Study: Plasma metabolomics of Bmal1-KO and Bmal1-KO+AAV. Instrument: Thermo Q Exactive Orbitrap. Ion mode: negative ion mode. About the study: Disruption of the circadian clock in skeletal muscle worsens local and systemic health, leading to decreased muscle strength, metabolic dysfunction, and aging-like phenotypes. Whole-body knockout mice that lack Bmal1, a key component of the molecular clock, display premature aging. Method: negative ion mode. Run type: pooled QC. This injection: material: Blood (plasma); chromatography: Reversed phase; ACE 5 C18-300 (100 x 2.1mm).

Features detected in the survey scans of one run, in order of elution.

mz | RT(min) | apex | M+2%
424.783 | 0.08 | 1.6e5 | -
307.855 | 0.08 | 1.5e5 | -
482.789 | 0.08 | 1.5e5 | -
100.953 | 0.08 | 1.4e5 | -
250.858 | 0.08 | 1.4e5 | -
72.992 | 0.08 | 1.4e5 | -
179.936 | 0.08 | 1.4e5 | -
316.870 | 0.08 | 1.3e5 | -
260.863 | 0.08 | 1.3e5 | -
362.875 | 0.08 | 1.3e5 | -
84.009 | 0.08 | 1.1e5 | -
187.929 | 0.08 | 1.0e5 | -
278.853 | 0.08 | 1.0e5 | -
143.939 | 0.08 | 9.0e4 | -
556.719 | 0.08 | 8.0e4 | -
552.723 | 0.08 | 7.7e4 | -
421.796 | 0.08 | 7.2e4 | -
299.919 | 0.08 | 7.0e4 | -
196.894 | 0.08 | 6.9e4 | -
204.944 | 0.08 | 6.8e4 | -
238.915 | 0.08 | 6.4e4 | -
292.869 | 0.08 | 6.4e4 | -
622.706 | 0.08 | 6.3e4 | -
406.790 | 0.08 | 6.3e4 | -
352.853 | 0.08 | 6.0e4 | -
160.954 | 0.08 | 5.9e4 | -
484.791 | 0.08 | 5.7e4 | -
394.792 | 0.08 | 5.6e4 | -
114.019 | 0.08 | 5.2e4 | -
162.878 | 0.08 | 5.1e4 | -
103.949 | 0.08 | 4.9e4 | -
349.867 | 0.08 | 4.8e4 | -
334.880 | 0.08 | 4.8e4 | -
330.846 | 0.08 | 4.3e4 | -
185.948 | 0.08 | 4.2e4 | -
235.908 | 0.08 | 4.2e4 | -
229.937 | 0.08 | 4.1e4 | -
407.791 | 0.08 | 4.0e4 | -
368.793 | 0.08 | 4.0e4 | -
324.858 | 0.08 | 3.9e4 | -
456.755 | 0.08 | 3.9e4 | -
305.861 | 0.08 | 3.8e4 | -
123.946 | 0.08 | 3.8e4 | -
278.873 | 0.08 | 3.8e4 | -
492.772 | 0.08 | 3.7e4 | -
201.932 | 0.08 | 3.4e4 | -
85.004 | 0.08 | 3.4e4 | -
222.863 | 0.08 | 3.3e4 | -
474.782 | 0.08 | 3.3e4 | -
392.846 | 0.08 | 3.2e4 | -
374.855 | 0.08 | 3.1e4 | -
371.848 | 0.08 | 3.1e4 | -
475.779 | 0.08 | 3.0e4 | -
406.846 | 0.08 | 2.9e4 | -
242.907 | 0.08 | 2.9e4 | -
263.877 | 0.08 | 2.9e4 | -
434.805 | 0.08 | 2.8e4 | -
206.868 | 0.08 | 2.7e4 | -
447.813 | 0.08 | 2.6e4 | -
112.004 | 0.08 | 2.5e4 | -
102.019 | 0.08 | 2.3e4 | -
453.786 | 0.08 | 2.2e4 | -
188.913 | 0.08 | 1.6e5 | -
232.903 | 0.08 | 1.4e5 | -
404.846 | 0.08 | 1.2e5 | -
87.925 | 0.08 | 6.9e4 | -
466.817 | 0.08 | 5.6e4 | -
338.839 | 0.08 | 4.4e4 | -
196.884 | 0.08 | 3.6e4 | -
276.913 | 0.08 | 3.5e4 | -
147.921 | 0.08 | 3.2e4 | -
618.764 | 0.08 | 3.0e4 | -
278.902 | 0.08 | 2.8e4 | -
544.761 | 0.08 | 2.7e4 | -
117.936 | 0.08 | 2.1e4 | -
214.926 | 0.08 | 2.0e4 | -
318.893 | 0.08 | 1.9e4 | -
129.056 | 0.09 | 1.5e5 | -
388.874 | 0.09 | 3.6e4 | -
128.035 | 0.09 | 2.9e4 | -
118.041 | 0.09 | 2.1e4 | -
173.926 | 0.10 | 1.3e5 | -
115.921 | 0.10 | 8.3e4 | -
99.925 | 0.10 | 6.0e4 | -
132.923 | 0.10 | 4.9e4 | -
142.944 | 0.10 | 4.1e4 | -
171.910 | 0.10 | 4.1e4 | -
243.895 | 0.10 | 1.9e4 | -
171.020 | 0.10 | 9.4e4 | -
129.976 | 0.10 | 9.4e4 | -
141.019 | 0.10 | 2.1e4 | -
159.030 | 0.10 | 2.0e4 | -
169.087 | 0.11 | 6.1e4 | -
96.960 | 0.14 | 1.0e5 | -
116.983 | 0.14 | 4.0e4 | -
182.987 | 0.14 | 2.4e4 | -
110.970 | 0.14 | 1.3e5 | -
197.963 | 0.14 | 4.5e4 | -
220.939 | 0.15 | 9.6e4 | -
101.024 | 0.15 | 1.7e5 | -
